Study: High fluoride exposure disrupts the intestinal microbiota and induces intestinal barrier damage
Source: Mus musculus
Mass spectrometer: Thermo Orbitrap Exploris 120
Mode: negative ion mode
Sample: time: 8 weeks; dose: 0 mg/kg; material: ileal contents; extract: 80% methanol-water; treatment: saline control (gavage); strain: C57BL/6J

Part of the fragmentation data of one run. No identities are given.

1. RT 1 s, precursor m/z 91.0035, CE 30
Ion at 44.9981, int. 100

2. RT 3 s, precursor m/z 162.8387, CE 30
Ion at 44.9982, int. 2; Ion at 59.0136, int. 1; Ion at 73.0291, int. 1
Ion at 90.0360, int. 1; Ion at 91.0553, int. 3; Ion at 119.0500, int. 2
Ion at 145.1498, int. 1; Ion at 162.8388, int. 100

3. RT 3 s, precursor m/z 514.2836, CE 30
Ion at 57.1436, int. 4; Ion at 514.2825, int. 100

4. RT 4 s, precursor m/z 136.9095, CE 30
Ion at 90.9044, int. 3; Ion at 92.9198, int. 100; Ion at 93.0343, int. 22
Ion at 108.0447, int. 3; Ion at 136.9094, int. 3

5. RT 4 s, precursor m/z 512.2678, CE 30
Ion at 56.9197, int. 4; Ion at 253.8360, int. 2; Ion at 319.3421, int. 2
Ion at 487.2141, int. 2; Ion at 512.2674, int. 100

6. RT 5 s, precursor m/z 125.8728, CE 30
Ion at 41.0144, int. 7; Ion at 81.0343, int. 4; Ion at 125.8730, int. 100

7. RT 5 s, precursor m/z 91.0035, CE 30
Ion at 44.9981, int. 100

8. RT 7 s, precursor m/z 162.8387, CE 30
Ion at 44.9979, int. 1; Ion at 59.0139, int. 1; Ion at 91.0552, int. 2
Ion at 119.0495, int. 2; Ion at 127.8703, int. 1; Ion at 162.8388, int. 100

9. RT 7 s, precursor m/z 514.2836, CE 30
Ion at 57.1437, int. 4; Ion at 209.8574, int. 1; Ion at 514.2830, int. 100

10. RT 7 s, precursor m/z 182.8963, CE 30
Ion at 45.8993, int. 8; Ion at 47.0724, int. 7; Ion at 55.0235, int. 8
Ion at 55.9471, int. 9; Ion at 94.9168, int. 75; Ion at 138.9067, int. 100

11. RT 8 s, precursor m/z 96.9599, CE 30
Ion at 78.9590, int. 18; Ion at 89.9132, int. 1; Ion at 96.9601, int. 100

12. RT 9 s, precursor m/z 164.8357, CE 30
Ion at 52.9070, int. 3; Ion at 78.0843, int. 4; Ion at 116.0578, int. 3
Ion at 119.0498, int. 5; Ion at 136.9325, int. 3; Ion at 147.0442, int. 15
Ion at 164.8359, int. 100

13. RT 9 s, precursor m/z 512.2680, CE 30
Ion at 80.8672, int. 3; Ion at 259.9076, int. 4; Ion at 492.7480, int. 4
Ion at 512.2671, int. 100

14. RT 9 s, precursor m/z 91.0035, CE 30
Ion at 44.9981, int. 100

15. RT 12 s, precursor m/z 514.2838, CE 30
Ion at 69.9393, int. 1; Ion at 150.0444, int. 1; Ion at 307.0918, int. 1
Ion at 309.0627, int. 1; Ion at 514.2829, int. 100

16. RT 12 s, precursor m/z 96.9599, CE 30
Ion at 44.0583, int. 1; Ion at 78.9589, int. 21; Ion at 96.9601, int. 100

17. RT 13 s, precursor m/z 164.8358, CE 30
Ion at 58.9005, int. 3; Ion at 64.9423, int. 3; Ion at 147.0447, int. 13
Ion at 164.8359, int. 100

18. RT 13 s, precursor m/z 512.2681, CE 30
Ion at 56.9196, int. 4; Ion at 57.0645, int. 3; Ion at 59.9907, int. 3
Ion at 184.1457, int. 2; Ion at 387.8385, int. 3; Ion at 479.2431, int. 3
Ion at 512.2675, int. 100

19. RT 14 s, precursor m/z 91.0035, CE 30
Ion at 44.9981, int. 100

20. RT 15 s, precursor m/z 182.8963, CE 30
Ion at 43.4442, int. 7; Ion at 94.9168, int. 100; Ion at 109.0406, int. 9
Ion at 138.9066, int. 92

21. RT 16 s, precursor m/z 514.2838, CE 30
Ion at 194.0151, int. 1; Ion at 349.4320, int. 1; Ion at 456.1291, int. 1
Ion at 514.2828, int. 100

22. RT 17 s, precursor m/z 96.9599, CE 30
Ion at 48.9892, int. 1; Ion at 78.9589, int. 22; Ion at 96.9601, int. 100

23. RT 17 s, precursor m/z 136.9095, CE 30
Ion at 90.9047, int. 5; Ion at 92.9198, int. 100; Ion at 93.0342, int. 28
Ion at 93.9095, int. 4; Ion at 136.9097, int. 4

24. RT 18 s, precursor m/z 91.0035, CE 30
Ion at 44.9981, int. 100

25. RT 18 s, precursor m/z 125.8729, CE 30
Ion at 41.0145, int. 10; Ion at 41.9985, int. 16; Ion at 59.9119, int. 6
Ion at 125.8730, int. 100

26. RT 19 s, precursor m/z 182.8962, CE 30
Ion at 66.5936, int. 9; Ion at 81.1272, int. 9; Ion at 94.9170, int. 99
Ion at 106.8236, int. 10; Ion at 114.7040, int. 9; Ion at 125.7243, int. 9
Ion at 138.9066, int. 100

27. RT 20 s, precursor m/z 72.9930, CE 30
Ion at 44.9982, int. 16; Ion at 72.9930, int. 100

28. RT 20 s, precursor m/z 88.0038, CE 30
Ion at 43.0189, int. 93; Ion at 44.0141, int. 21; Ion at 60.9930, int. 55
Ion at 71.0142, int. 15; Ion at 88.0040, int. 100

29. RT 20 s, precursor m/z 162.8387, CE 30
Ion at 59.0138, int. 2; Ion at 73.0293, int. 1; Ion at 91.0550, int. 2
Ion at 119.0501, int. 1; Ion at 162.8388, int. 100

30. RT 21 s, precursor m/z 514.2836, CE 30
Ion at 57.1437, int. 4; Ion at 68.1059, int. 1; Ion at 80.8039, int. 1
Ion at 93.8226, int. 1; Ion at 135.5324, int. 1; Ion at 402.1974, int. 1
Ion at 514.2828, int. 100
